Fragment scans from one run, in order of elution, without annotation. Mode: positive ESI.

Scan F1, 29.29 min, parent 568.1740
(223.0652 m/z, 0.08)  (281.0871 m/z, 0.06)  (283.0694 m/z, 0.13)  (298.1507 m/z, 0.03)
(299.0556 m/z, 0.12)  (300.9552 m/z, 0.09)  (427.3281 m/z, 0.06)  (448.9138 m/z, 0.03)
(463.2734 m/z, 0.11)  (487.4467 m/z, 0.05)  (505.4261 m/z, 0.31)  (506.8114 m/z, 0.04)
(507.5385 m/z, 0.07)  (510.4341 m/z, 0.05)  (521.6448 m/z, 0.05)  (523.0228 m/z, 1.00)
(523.6915 m/z, 0.04)  (532.4869 m/z, 0.03)  (549.8211 m/z, 0.07)  (550.5502 m/z, 0.15)
(551.4458 m/z, 0.10)  (559.8688 m/z, 0.03)

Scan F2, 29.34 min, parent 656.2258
(206.9997 m/z, 0.07)  (223.0238 m/z, 0.24)  (297.0464 m/z, 0.04)  (355.0953 m/z, 0.30)
(371.0701 m/z, 1.00)  (371.6720 m/z, 0.05)  (389.0183 m/z, 0.03)  (429.1018 m/z, 0.03)
(445.1113 m/z, 0.35)  (593.0812 m/z, 0.19)

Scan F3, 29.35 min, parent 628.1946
(207.0573 m/z, 0.07)  (223.0450 m/z, 0.32)  (269.1961 m/z, 0.04)  (281.0600 m/z, 0.02)
(297.3648 m/z, 0.02)  (341.3850 m/z, 0.54)  (342.2855 m/z, 0.15)  (355.1381 m/z, 0.10)
(371.1050 m/z, 1.00)  (372.1075 m/z, 0.04)  (389.1825 m/z, 0.05)  (433.0960 m/z, 0.03)
(445.2041 m/z, 0.29)  (505.2213 m/z, 0.05)  (523.1904 m/z, 0.03)  (529.5033 m/z, 0.03)
(553.4887 m/z, 0.03)  (565.5534 m/z, 0.03)  (593.1813 m/z, 0.35)  (609.5098 m/z, 0.06)
(610.5598 m/z, 0.16)  (611.4268 m/z, 0.07)

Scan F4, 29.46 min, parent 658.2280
(206.9980 m/z, 0.07)  (209.0667 m/z, 0.04)  (223.0120 m/z, 0.20)  (224.0565 m/z, 0.08)
(225.0755 m/z, 0.15)  (267.1155 m/z, 0.12)  (297.1783 m/z, 0.05)  (355.0674 m/z, 0.18)
(356.0625 m/z, 0.15)  (357.1486 m/z, 0.27)  (371.1111 m/z, 0.66)  (372.0749 m/z, 0.32)
(373.0798 m/z, 1.00)  (391.2077 m/z, 0.03)  (392.2739 m/z, 0.16)  (431.1063 m/z, 0.04)
(445.1044 m/z, 0.13)  (446.1157 m/z, 0.15)  (447.1015 m/z, 0.47)  (517.5343 m/z, 0.10)
(595.0981 m/z, 0.38)  (640.4000 m/z, 0.11)

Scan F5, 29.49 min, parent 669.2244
(194.9822 m/z, 0.13)  (291.2516 m/z, 0.15)  (311.2112 m/z, 0.14)  (341.3246 m/z, 0.33)
(400.1412 m/z, 0.21)  (443.4056 m/z, 0.12)  (461.9111 m/z, 0.13)  (469.4215 m/z, 0.12)
(484.4589 m/z, 0.45)  (504.1212 m/z, 0.12)  (544.8700 m/z, 0.16)  (545.5506 m/z, 0.23)
(571.4706 m/z, 0.91)  (575.4804 m/z, 0.13)  (605.5077 m/z, 0.16)  (606.4067 m/z, 0.16)
(609.4118 m/z, 0.26)  (611.4116 m/z, 0.39)  (613.3412 m/z, 0.52)  (621.9916 m/z, 0.15)
(650.5159 m/z, 0.33)  (651.4554 m/z, 1.00)

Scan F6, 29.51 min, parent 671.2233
(342.3841 m/z, 0.11)  (356.2820 m/z, 0.11)  (414.2184 m/z, 0.12)  (483.3965 m/z, 0.15)
(504.3080 m/z, 0.13)  (505.5692 m/z, 0.20)  (506.2393 m/z, 0.28)  (520.1384 m/z, 0.15)
(564.9024 m/z, 0.13)  (572.5837 m/z, 0.17)  (573.5162 m/z, 0.55)  (585.6616 m/z, 0.13)
(597.4016 m/z, 0.15)  (611.3889 m/z, 0.13)  (612.7342 m/z, 0.19)  (613.4753 m/z, 0.27)
(638.1460 m/z, 0.15)  (652.3751 m/z, 0.23)  (653.4453 m/z, 1.00)  (654.4701 m/z, 0.17)
(655.3906 m/z, 0.11)  (662.2732 m/z, 0.11)

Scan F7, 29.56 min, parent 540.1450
(184.0040 m/z, 0.03)  (283.0961 m/z, 0.05)  (285.1750 m/z, 0.03)  (299.1376 m/z, 0.03)
(365.0407 m/z, 0.03)  (393.4138 m/z, 0.03)  (408.4552 m/z, 0.03)  (435.2837 m/z, 0.08)
(439.4961 m/z, 0.03)  (449.3509 m/z, 0.03)  (459.3829 m/z, 0.10)  (464.4127 m/z, 0.05)
(477.3991 m/z, 0.35)  (479.3142 m/z, 0.07)  (480.3597 m/z, 0.13)  (482.4390 m/z, 0.06)
(494.4716 m/z, 0.07)  (495.4392 m/z, 0.26)  (507.1111 m/z, 0.19)  (521.8574 m/z, 0.20)
(523.0535 m/z, 1.00)  (524.0244 m/z, 0.03)

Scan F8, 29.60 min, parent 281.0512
(104.9985 m/z, 0.03)  (123.1536 m/z, 0.04)  (139.0552 m/z, 0.03)  (151.0347 m/z, 0.03)
(153.0829 m/z, 0.04)  (165.1247 m/z, 0.04)  (169.0071 m/z, 0.03)  (177.0187 m/z, 0.03)
(179.1302 m/z, 0.04)  (185.1974 m/z, 0.03)  (205.2040 m/z, 0.05)  (221.1362 m/z, 0.11)
(223.0678 m/z, 0.08)  (225.2021 m/z, 0.06)  (235.2505 m/z, 0.06)  (239.0588 m/z, 0.07)
(245.2281 m/z, 0.16)  (253.0836 m/z, 0.12)  (262.2113 m/z, 0.03)  (263.1519 m/z, 1.00)
(264.2311 m/z, 0.08)  (264.9991 m/z, 0.05)

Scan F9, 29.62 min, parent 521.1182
(184.0633 m/z, 0.08)  (223.0659 m/z, 0.16)  (224.0728 m/z, 0.17)  (281.0016 m/z, 0.21)
(281.9703 m/z, 0.37)  (297.0736 m/z, 0.09)  (297.9955 m/z, 0.17)  (298.9681 m/z, 0.15)
(300.0301 m/z, 0.13)  (337.2923 m/z, 0.07)  (392.4788 m/z, 0.07)  (418.1397 m/z, 0.07)
(443.2737 m/z, 0.07)  (445.0940 m/z, 1.00)  (459.2891 m/z, 0.53)  (461.3869 m/z, 0.08)
(462.3712 m/z, 0.07)  (476.1910 m/z, 0.06)  (477.3474 m/z, 0.30)  (503.3656 m/z, 0.28)
(504.2364 m/z, 0.67)  (505.2749 m/z, 0.24)

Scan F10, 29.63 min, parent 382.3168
(103.0755 m/z, 1.00)  (123.0808 m/z, 0.04)  (129.0088 m/z, 0.03)  (151.1884 m/z, 0.04)
(164.1053 m/z, 0.05)  (186.7791 m/z, 0.03)  (222.1510 m/z, 0.06)  (323.2271 m/z, 0.11)
(325.7912 m/z, 0.04)  (341.2385 m/z, 0.05)  (346.1928 m/z, 0.04)

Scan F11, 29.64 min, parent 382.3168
(102.9892 m/z, 1.00)  (175.0424 m/z, 0.49)  (220.1964 m/z, 0.02)  (311.3199 m/z, 0.05)
(319.0743 m/z, 0.04)  (322.1522 m/z, 0.11)  (323.2769 m/z, 0.09)  (324.2293 m/z, 0.02)
(337.1339 m/z, 0.27)  (339.1999 m/z, 0.02)  (341.2559 m/z, 0.02)  (346.1146 m/z, 0.03)
(347.2556 m/z, 0.02)  (364.3194 m/z, 0.30)  (365.3513 m/z, 0.07)

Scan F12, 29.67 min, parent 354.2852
(103.0437 m/z, 1.00)  (175.0716 m/z, 0.65)  (266.9533 m/z, 0.14)  (309.2571 m/z, 0.03)
(337.2394 m/z, 0.29)

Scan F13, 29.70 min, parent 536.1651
(147.0655 m/z, 0.04)  (149.0448 m/z, 0.48)  (167.0553 m/z, 0.10)  (221.0842 m/z, 0.12)
(223.0635 m/z, 0.11)  (225.0428 m/z, 0.02)  (239.0948 m/z, 0.06)  (281.0512 m/z, 0.82)
(297.0824 m/z, 0.03)  (299.0618 m/z, 1.00)  (326.9664 m/z, 0.03)  (341.0175 m/z, 0.11)
(344.9761 m/z, 0.14)  (355.0701 m/z, 0.02)  (359.0285 m/z, 0.15)  (415.0367 m/z, 0.61)
(503.1071 m/z, 0.10)

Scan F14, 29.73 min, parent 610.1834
(149.0448 m/z, 0.18)  (167.0553 m/z, 0.03)  (184.0731 m/z, 0.02)  (221.0842 m/z, 0.32)
(225.0426 m/z, 0.03)  (239.0948 m/z, 0.14)  (266.9990 m/z, 0.06)  (281.0513 m/z, 0.18)
(285.0097 m/z, 0.32)  (299.0617 m/z, 0.22)  (344.9767 m/z, 0.06)  (355.0699 m/z, 1.00)
(400.9849 m/z, 0.13)  (415.0362 m/z, 0.09)  (418.9954 m/z, 0.07)  (425.3244 m/z, 0.03)

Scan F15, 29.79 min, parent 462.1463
(169.0554 m/z, 0.03)  (332.2200 m/z, 0.03)  (341.2900 m/z, 0.02)  (358.0614 m/z, 0.02)
(399.2649 m/z, 0.11)  (402.1974 m/z, 0.03)  (417.3716 m/z, 0.10)  (430.0687 m/z, 0.06)
(443.2679 m/z, 0.04)  (444.4209 m/z, 0.19)  (445.1258 m/z, 1.00)  (445.9261 m/z, 0.07)
(453.5297 m/z, 0.02)

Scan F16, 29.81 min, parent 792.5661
(184.0049 m/z, 0.02)  (526.3084 m/z, 0.02)  (605.6423 m/z, 0.12)  (606.5762 m/z, 0.16)
(607.5482 m/z, 1.00)  (608.6107 m/z, 0.03)  (651.5732 m/z, 0.10)  (652.5178 m/z, 0.05)
(692.5583 m/z, 0.03)  (694.6531 m/z, 0.03)  (733.5372 m/z, 0.02)  (760.6151 m/z, 0.02)
(774.5571 m/z, 0.14)

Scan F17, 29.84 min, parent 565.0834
(252.0913 m/z, 0.03)  (307.2918 m/z, 0.03)  (341.3190 m/z, 0.06)  (342.9779 m/z, 0.04)
(361.2801 m/z, 0.04)  (371.0225 m/z, 1.00)  (406.7131 m/z, 0.03)  (429.4767 m/z, 0.03)
(467.2631 m/z, 0.04)  (476.1220 m/z, 0.05)  (477.0730 m/z, 0.20)  (489.3639 m/z, 0.06)
(504.7673 m/z, 0.04)  (505.4445 m/z, 0.17)  (506.2048 m/z, 0.03)  (507.3718 m/z, 0.08)
(519.4559 m/z, 0.03)  (520.6528 m/z, 0.06)  (521.4131 m/z, 0.04)  (546.7944 m/z, 0.31)
(547.4530 m/z, 0.27)  (548.7186 m/z, 0.23)

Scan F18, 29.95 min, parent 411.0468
(104.9922 m/z, 0.03)  (217.0178 m/z, 1.00)  (231.0776 m/z, 0.04)  (327.0776 m/z, 0.02)
(329.2430 m/z, 0.21)  (355.2021 m/z, 0.03)

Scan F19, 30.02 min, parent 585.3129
(194.9564 m/z, 1.00)  (329.2220 m/z, 0.08)  (341.3938 m/z, 0.08)  (373.1486 m/z, 0.09)
(374.0744 m/z, 0.18)  (425.3365 m/z, 0.07)  (453.3760 m/z, 0.08)  (455.2292 m/z, 0.10)
(469.4598 m/z, 0.08)  (480.3005 m/z, 0.10)  (504.4321 m/z, 0.20)  (509.4048 m/z, 0.10)
(511.2918 m/z, 0.09)  (522.5615 m/z, 0.40)  (525.5619 m/z, 0.22)  (527.3745 m/z, 0.28)
(540.6267 m/z, 0.19)  (566.5924 m/z, 0.12)  (567.3834 m/z, 0.51)  (568.3423 m/z, 0.23)
(576.6752 m/z, 0.10)  (577.6803 m/z, 0.09)

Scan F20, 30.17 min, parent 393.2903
(113.1172 m/z, 0.35)  (114.0810 m/z, 0.24)  (148.9375 m/z, 0.72)  (149.9340 m/z, 0.56)
(150.9602 m/z, 0.36)  (154.9048 m/z, 0.26)  (166.9827 m/z, 0.09)  (167.9506 m/z, 0.16)
(168.9767 m/z, 0.15)  (239.2287 m/z, 0.05)  (261.0872 m/z, 0.09)  (262.0864 m/z, 0.15)
(263.0453 m/z, 0.21)  (279.1522 m/z, 0.14)  (280.0974 m/z, 0.75)  (281.0689 m/z, 1.00)
(333.0604 m/z, 0.04)  (335.1586 m/z, 0.06)  (348.3058 m/z, 0.05)  (357.2759 m/z, 0.08)
(375.3115 m/z, 0.41)  (376.3083 m/z, 0.07)

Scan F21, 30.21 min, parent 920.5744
(513.8618 m/z, 0.14)  (564.2311 m/z, 0.10)  (577.5250 m/z, 0.12)  (614.2037 m/z, 0.09)
(636.2061 m/z, 0.17)  (661.6678 m/z, 0.11)  (695.5587 m/z, 0.10)  (699.7427 m/z, 0.11)
(735.5715 m/z, 0.21)  (762.5203 m/z, 0.14)  (792.2883 m/z, 0.13)  (822.6505 m/z, 0.10)
(833.6333 m/z, 0.73)  (835.5924 m/z, 0.18)  (858.7134 m/z, 0.10)  (860.6886 m/z, 0.30)
(861.5924 m/z, 0.20)  (874.6713 m/z, 0.12)  (888.5300 m/z, 0.21)  (892.6497 m/z, 0.13)
(902.5901 m/z, 1.00)  (903.7137 m/z, 0.10)

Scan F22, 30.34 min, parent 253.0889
(95.0919 m/z, 0.03)  (109.0499 m/z, 0.03)  (111.1191 m/z, 0.02)  (123.1385 m/z, 0.08)
(125.1521 m/z, 0.03)  (137.0735 m/z, 0.02)  (150.9965 m/z, 0.03)  (160.8616 m/z, 0.03)
(165.1620 m/z, 0.04)  (168.9410 m/z, 0.07)  (177.0302 m/z, 0.09)  (193.1089 m/z, 0.16)
(195.0600 m/z, 0.43)  (195.8182 m/z, 0.03)  (197.1014 m/z, 0.07)  (207.1608 m/z, 0.10)
(210.9420 m/z, 0.57)  (217.1624 m/z, 0.20)  (235.1138 m/z, 1.00)  (236.1823 m/z, 0.05)

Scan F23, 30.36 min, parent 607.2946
(216.9605 m/z, 0.16)  (323.2058 m/z, 0.23)  (413.2784 m/z, 1.00)  (588.6082 m/z, 0.02)
(589.4796 m/z, 0.06)

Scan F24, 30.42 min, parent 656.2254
(207.0078 m/z, 0.07)  (223.0078 m/z, 0.26)  (281.0531 m/z, 0.03)  (297.1111 m/z, 0.06)
(355.0548 m/z, 0.38)  (371.0857 m/z, 1.00)  (372.1858 m/z, 0.02)  (389.1499 m/z, 0.03)
(429.0994 m/z, 0.04)  (431.0525 m/z, 0.03)  (445.1009 m/z, 0.53)  (521.1384 m/z, 0.02)
(593.1599 m/z, 0.40)  (638.6141 m/z, 0.04)

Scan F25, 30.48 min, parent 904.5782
(503.2484 m/z, 0.08)  (560.4471 m/z, 0.11)  (605.5242 m/z, 0.11)  (643.5577 m/z, 0.07)
(701.6373 m/z, 0.07)  (719.5914 m/z, 0.26)  (732.4917 m/z, 0.09)  (754.4805 m/z, 0.16)
(763.6301 m/z, 0.09)  (774.4186 m/z, 0.10)  (800.5823 m/z, 0.11)  (817.5393 m/z, 0.74)
(818.5878 m/z, 0.39)  (836.6655 m/z, 0.09)  (845.6173 m/z, 0.24)  (854.5922 m/z, 0.23)
(856.6794 m/z, 0.23)  (859.7811 m/z, 0.13)  (868.4084 m/z, 0.16)  (872.5220 m/z, 0.34)
(886.5166 m/z, 1.00)  (887.7126 m/z, 0.39)

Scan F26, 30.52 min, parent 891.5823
(219.1924 m/z, 0.50)  (440.1379 m/z, 0.27)  (505.4186 m/z, 0.20)  (506.3771 m/z, 0.17)
(507.3456 m/z, 0.26)  (524.3987 m/z, 0.35)  (525.4763 m/z, 0.16)  (592.3932 m/z, 0.13)
(607.3772 m/z, 0.22)  (652.5392 m/z, 0.15)  (653.6549 m/z, 0.19)  (667.5128 m/z, 0.24)
(706.6378 m/z, 0.54)  (770.6055 m/z, 0.22)  (804.6982 m/z, 0.21)  (818.7218 m/z, 0.13)
(843.6284 m/z, 0.17)  (845.7789 m/z, 0.23)  (855.5297 m/z, 0.12)  (859.6226 m/z, 0.20)
(861.6434 m/z, 0.66)  (873.7094 m/z, 1.00)

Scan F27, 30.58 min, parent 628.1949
(203.0790 m/z, 0.05)  (223.0605 m/z, 0.04)  (269.2798 m/z, 0.08)  (341.2881 m/z, 1.00)
(342.3105 m/z, 0.25)  (355.1794 m/z, 0.05)  (371.0321 m/z, 0.11)  (415.3297 m/z, 0.04)
(433.1350 m/z, 0.06)  (445.1534 m/z, 0.04)  (522.9102 m/z, 0.05)  (546.2189 m/z, 0.05)
(547.4827 m/z, 0.06)  (564.4709 m/z, 0.04)  (565.4764 m/z, 0.12)  (568.4404 m/z, 0.04)
(570.5510 m/z, 0.04)  (583.3757 m/z, 0.08)  (593.4452 m/z, 0.05)  (609.5640 m/z, 0.07)
(610.4519 m/z, 0.19)  (611.4109 m/z, 0.09)

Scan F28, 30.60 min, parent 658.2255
(207.0434 m/z, 0.11)  (223.0359 m/z, 0.21)  (224.0831 m/z, 0.12)  (225.1553 m/z, 0.21)
(355.1425 m/z, 0.18)  (356.1374 m/z, 0.12)  (357.0837 m/z, 0.33)  (371.1371 m/z, 0.61)
(372.1252 m/z, 0.39)  (373.1404 m/z, 1.00)  (392.3518 m/z, 0.08)  (420.3666 m/z, 0.07)
(431.1176 m/z, 0.08)  (445.1652 m/z, 0.11)  (446.2016 m/z, 0.12)  (447.2025 m/z, 0.42)
(517.5511 m/z, 0.09)  (579.2646 m/z, 0.08)  (595.1995 m/z, 1.00)  (639.6094 m/z, 0.13)
(640.5679 m/z, 0.25)  (641.5954 m/z, 0.14)

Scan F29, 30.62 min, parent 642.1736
(341.2930 m/z, 0.21)  (431.1372 m/z, 0.03)  (449.5274 m/z, 0.04)  (467.3919 m/z, 0.02)
(501.3902 m/z, 0.03)  (505.1919 m/z, 0.03)  (561.5244 m/z, 0.03)  (563.1696 m/z, 0.05)
(579.1181 m/z, 1.00)  (596.5945 m/z, 0.03)  (597.2395 m/z, 0.20)  (623.4788 m/z, 0.06)
(624.4725 m/z, 0.14)  (625.5328 m/z, 0.05)

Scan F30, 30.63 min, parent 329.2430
(98.9842 m/z, 1.00)  (116.9680 m/z, 0.13)  (137.0572 m/z, 0.02)  (174.9919 m/z, 0.06)
(181.0825 m/z, 0.02)  (183.0631 m/z, 0.03)  (184.8565 m/z, 0.02)  (187.1111 m/z, 0.02)
(195.0358 m/z, 0.25)  (197.0775 m/z, 0.02)  (255.1197 m/z, 0.05)  (268.2633 m/z, 0.15)
(268.9517 m/z, 0.02)  (329.2431 m/z, 0.58)

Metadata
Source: Mus musculus
MS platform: LTQ Orbitrap Velos Pro
Study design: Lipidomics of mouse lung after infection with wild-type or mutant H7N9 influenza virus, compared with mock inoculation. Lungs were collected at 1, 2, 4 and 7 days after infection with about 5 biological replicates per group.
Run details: time: 4 days; method: lipidomics LC-MS/MS positive mode, LTQ Orbitrap Velos Pro; material: lung
Study: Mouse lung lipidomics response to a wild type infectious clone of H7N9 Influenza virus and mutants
